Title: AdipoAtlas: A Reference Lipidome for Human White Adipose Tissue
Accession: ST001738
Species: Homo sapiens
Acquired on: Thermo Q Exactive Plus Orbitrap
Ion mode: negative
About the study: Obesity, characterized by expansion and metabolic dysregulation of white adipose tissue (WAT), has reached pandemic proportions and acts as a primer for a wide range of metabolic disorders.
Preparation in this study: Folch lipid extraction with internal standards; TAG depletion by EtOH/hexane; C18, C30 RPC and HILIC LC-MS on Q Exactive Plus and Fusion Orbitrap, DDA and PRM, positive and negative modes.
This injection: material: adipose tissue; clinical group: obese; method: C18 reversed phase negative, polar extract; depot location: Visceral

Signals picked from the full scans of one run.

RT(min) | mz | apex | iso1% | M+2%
13.88 | 442.894 | 2.1e5 | - | -
13.88 | 578.869 | 1.1e5 | - | -
13.88 | 512.878 | 5.3e4 | - | -
13.88 | 634.890 | 4.4e4 | - | -
13.89 | 598.854 | 7.1e4 | - | -
13.90 | 469.913 | 4.9e4 | - | -
13.92 | 170.833 | 4.5e4 | - | -
13.94 | 180.973 | 6.7e5 | - | -
13.94 | 238.931 | 3.7e5 | - | -
13.94 | 576.863 | 1.7e5 | - | -
13.94 | 430.928 | 1.2e5 | - | -
13.94 | 197.963 | 8.7e4 | - | -
13.94 | 176.923 | 4.2e4 | - | -
13.94 | 378.918 | 1.1e6 | - | -
13.94 | 384.935 | 7.8e5 | - | -
13.94 | 102.957 | 4.4e5 | - | -
13.94 | 510.881 | 1.5e5 | - | -
13.94 | 354.909 | 4.1e4 | - | -
13.95 | 712.838 | 7.4e4 | - | -
13.95 | 144.895 | 4.2e4 | - | -
13.96 | 362.941 | 4.4e5 | - | -
13.96 | 368.889 | 2.3e5 | - | -
13.96 | 640.839 | 6.4e4 | - | -
13.96 | 506.861 | 5.3e4 | - | -
13.96 | 328.904 | 4.6e4 | - | -
13.96 | 574.848 | 4.2e4 | - | -
13.96 | 500.852 | 4.1e4 | - | -
13.97 | 308.916 | 1.4e5 | - | -
13.97 | 364.877 | 4.8e4 | - | -
13.98 | 167.836 | 5.1e4 | - | -
13.98 | 225.897 | 4.1e4 | - | -
14.00 | 453.926 | 5.7e4 | - | -
14.01 | 333.938 | 9.7e4 | - | -
14.01 | 295.953 | 4.8e4 | - | -
14.04 | 306.919 | 4.0e5 | - | -
14.04 | 572.851 | 1.1e5 | - | -
14.04 | 451.291 | 1.1e5 | 25 | -
14.04 | 566.903 | 6.6e4 | - | -
14.04 | 588.837 | 6.6e4 | - | -
14.07 | 370.886 | 7.8e4 | - | -
14.08 | 332.922 | 8.7e4 | - | -
14.08 | 379.922 | 7.7e4 | - | -
14.12 | 170.944 | 9.2e4 | - | -
14.12 | 356.924 | 6.0e4 | - | -
14.12 | 666.842 | 4.9e4 | - | -
14.13 | 374.906 | 2.3e5 | - | -
14.13 | 458.879 | 8.7e4 | - | -
14.13 | 444.891 | 7.2e4 | - | -
14.13 | 769.502 | 5.6e4 | 54 | -
14.13 | 708.826 | 4.7e4 | - | -
14.13 | 656.824 | 4.3e4 | - | -
14.14 | 119.947 | 1.1e5 | - | -
14.14 | 530.867 | 8.7e4 | - | -
14.14 | 216.937 | 6.6e4 | - | -
14.17 | 498.915 | 8.3e4 | - | -
14.21 | 385.939 | 6.0e4 | - | -
14.22 | 438.874 | 5.6e4 | - | -
14.24 | 302.899 | 5.6e4 | - | -
14.25 | 265.950 | 6.2e4 | - | -
14.29 | 400.909 | 8.8e4 | - | -
14.29 | 244.888 | 5.9e4 | - | -
14.30 | 452.922 | 6.5e5 | - | -
14.30 | 646.856 | 6.6e4 | - | -
14.30 | 515.896 | 6.4e4 | - | -
14.33 | 115.921 | 5.3e5 | - | -
14.33 | 254.917 | 2.7e5 | - | -
14.33 | 724.872 | 7.2e4 | - | -
14.34 | 390.892 | 1.1e5 | - | -
14.36 | 172.958 | 7.2e4 | - | -
14.39 | 553.447 | 5.5e4 | - | -
14.39 | 519.419 | 2.9e5 | 18 | -
14.39 | 650.868 | 1.9e5 | 16 | -
14.40 | 543.438 | 7.2e5 | 31 | 7
14.40 | 640.425 | 1.2e5 | 47 | -
14.40 | 594.435 | 1.1e5 | 41 | -
14.41 | 115.920 | 5.1e5 | - | -
14.41 | 718.855 | 1.0e5 | - | -
14.41 | 264.934 | 5.2e4 | - | -
14.42 | 518.416 | 9.2e5 | - | -
14.42 | 480.441 | 1.6e5 | 37 | -
14.42 | 552.444 | 1.5e5 | - | -
14.42 | 656.885 | 1.2e5 | - | -
14.42 | 526.866 | 6.9e4 | - | -
14.42 | 786.843 | 6.4e4 | - | -
14.42 | 216.937 | 4.9e4 | - | -
14.42 | 615.335 | 4.2e4 | - | -
14.43 | 136.862 | 2.3e5 | - | -
14.45 | 780.826 | 4.4e4 | - | -
14.46 | 520.910 | 4.3e5 | - | -
14.46 | 588.897 | 2.6e5 | - | -
14.46 | 216.937 | 5.5e4 | - | -
14.46 | 596.411 | 4.7e4 | 49 | -
14.46 | 243.947 | 7.4e4 | - | -
14.48 | 115.920 | 4.7e5 | - | -
14.48 | 468.896 | 9.7e4 | - | -
14.52 | 521.913 | 4.3e4 | - | -
14.53 | 552.463 | 1.7e5 | - | -
14.53 | 542.434 | 6.1e4 | - | -
14.53 | 216.937 | 5.6e4 | - | -
14.54 | 794.509 | 1.1e5 | 51 | -
14.54 | 1207.766 | 7.9e4 | 78 | 37
14.57 | 553.466 | 7.8e4 | - | -
14.60 | 316.948 | 1.1e6 | - | -
14.60 | 856.512 | 7.6e4 | - | -
14.63 | 787.521 | 2.8e5 | 54 | 13
14.63 | 855.509 | 1.7e5 | - | -
14.63 | 819.518 | 4.7e4 | 69 | -
14.64 | 923.496 | 8.5e4 | - | -
14.64 | 693.471 | 4.7e4 | 58 | -
14.67 | 216.937 | 4.9e4 | - | -
14.68 | 991.483 | 5.0e4 | - | -
14.82 | 1151.705 | 5.6e4 | - | -
14.84 | 206.972 | 3.5e5 | - | -
14.85 | 881.524 | 1.7e5 | 45 | -
14.85 | 814.541 | 1.6e5 | - | -
14.85 | 722.497 | 7.2e4 | - | -
14.86 | 735.521 | 4.3e4 | 58 | -
14.87 | 653.515 | 6.9e4 | - | -
14.88 | 813.537 | 3.1e5 | - | -
14.88 | 747.556 | 1.9e5 | - | -
14.88 | 949.511 | 8.4e4 | 55 | -
14.88 | 778.514 | 7.3e4 | 50 | -
14.88 | 1017.499 | 4.7e4 | - | -
14.88 | 815.544 | 4.4e4 | - | -
14.90 | 795.517 | 4.8e4 | - | -
14.92 | 206.972 | 2.6e5 | - | -
14.93 | 528.438 | 4.7e4 | - | -
14.97 | 519.437 | 9.9e5 | 16 | -
14.97 | 545.453 | 7.8e5 | - | -
14.97 | 115.920 | 3.8e5 | - | -
14.97 | 748.513 | 2.5e5 | 43 | 11
14.97 | 528.442 | 9.8e4 | 31 | -
14.97 | 483.460 | 8.1e4 | - | -
14.97 | 528.446 | 7.7e4 | 39 | -
14.97 | 522.438 | 6.6e4 | - | -
14.97 | 547.459 | 4.2e4 | - | -
14.97 | 528.483 | 6.8e4 | - | -
15.02 | 553.463 | 8.2e4 | - | -
15.03 | 520.431 | 9.6e5 | 36 | -
15.03 | 554.459 | 3.2e5 | 35 | -
15.03 | 546.456 | 2.7e5 | - | -
15.03 | 596.450 | 2.3e5 | 29 | 9
15.03 | 482.456 | 2.1e5 | - | -
15.03 | 642.440 | 1.6e5 | 38 | -
15.03 | 816.500 | 5.2e4 | 37 | -
15.03 | 598.427 | 5.5e4 | - | -
15.05 | 798.528 | 7.6e4 | - | -
15.08 | 833.518 | 5.2e4 | - | -
15.12 | 134.866 | 5.6e5 | - | -
15.12 | 572.489 | 9.1e4 | 32 | -
15.12 | 874.560 | 8.1e4 | 57 | 33
15.13 | 857.518 | 5.8e5 | 47 | 16
15.13 | 772.521 | 1.6e5 | - | -
15.13 | 925.506 | 6.5e4 | 53 | -
15.13 | 839.505 | 4.5e4 | - | -
15.16 | 771.518 | 3.4e5 | - | -
15.16 | 773.524 | 4.9e4 | - | -
15.19 | 540.463 | 5.7e4 | 44 | -
15.19 | 577.332 | 4.6e4 | - | -
15.21 | 883.534 | 8.2e5 | 54 | 16
15.22 | 824.544 | 1.8e5 | 50 | -
15.22 | 951.521 | 8.5e4 | 59 | 29
15.22 | 776.535 | 7.1e4 | - | -
15.22 | 419.353 | 6.9e4 | - | -
15.22 | 216.937 | 5.3e4 | - | -
15.24 | 310.931 | 6.6e5 | - | -
15.29 | 774.528 | 5.4e5 | 48 | -
15.29 | 146.966 | 9.8e4 | - | -
15.29 | 142.896 | 7.1e4 | - | -
15.29 | 842.516 | 9.5e4 | 52 | -
15.29 | 721.550 | 8.8e4 | 41 | -
15.29 | 910.504 | 7.3e4 | 35 | -
15.29 | 833.518 | 5.7e4 | 58 | -
15.37 | 859.534 | 1.8e5 | 57 | 16
15.37 | 802.552 | 8.1e4 | 21 | -
15.37 | 707.486 | 6.5e4 | 37 | -
15.37 | 869.535 | 4.5e4 | - | -
15.41 | 160.976 | 1.0e5 | - | -
15.44 | 852.565 | 4.5e4 | - | -
15.44 | 1004.506 | 4.1e4 | - | -
15.45 | 800.544 | 7.5e5 | - | -
15.46 | 598.505 | 4.1e4 | - | -
15.47 | 733.550 | 8.2e5 | 45 | 12
15.47 | 850.560 | 2.7e5 | 48 | -
15.47 | 869.523 | 6.0e4 | 66 | 27
15.48 | 918.547 | 4.4e4 | - | -
15.51 | 801.534 | 5.8e4 | - | -
15.59 | 1173.760 | 1.8e5 | 92 | -
15.63 | 762.507 | 4.2e4 | - | -
15.64 | 538.484 | 9.1e4 | - | -
15.64 | 829.565 | 5.6e4 | 31 | -
15.66 | 893.535 | 5.9e4 | - | -
15.67 | 824.544 | 6.3e5 | 50 | -
15.67 | 828.563 | 1.3e5 | - | -
15.67 | 135.010 | 5.3e4 | - | -
15.72 | 745.502 | 6.4e4 | 44 | -
15.72 | 960.519 | 5.7e4 | - | -
15.72 | 962.535 | 5.1e4 | - | -
15.73 | 892.531 | 1.1e5 | - | -
15.73 | 155.874 | 5.9e4 | - | -
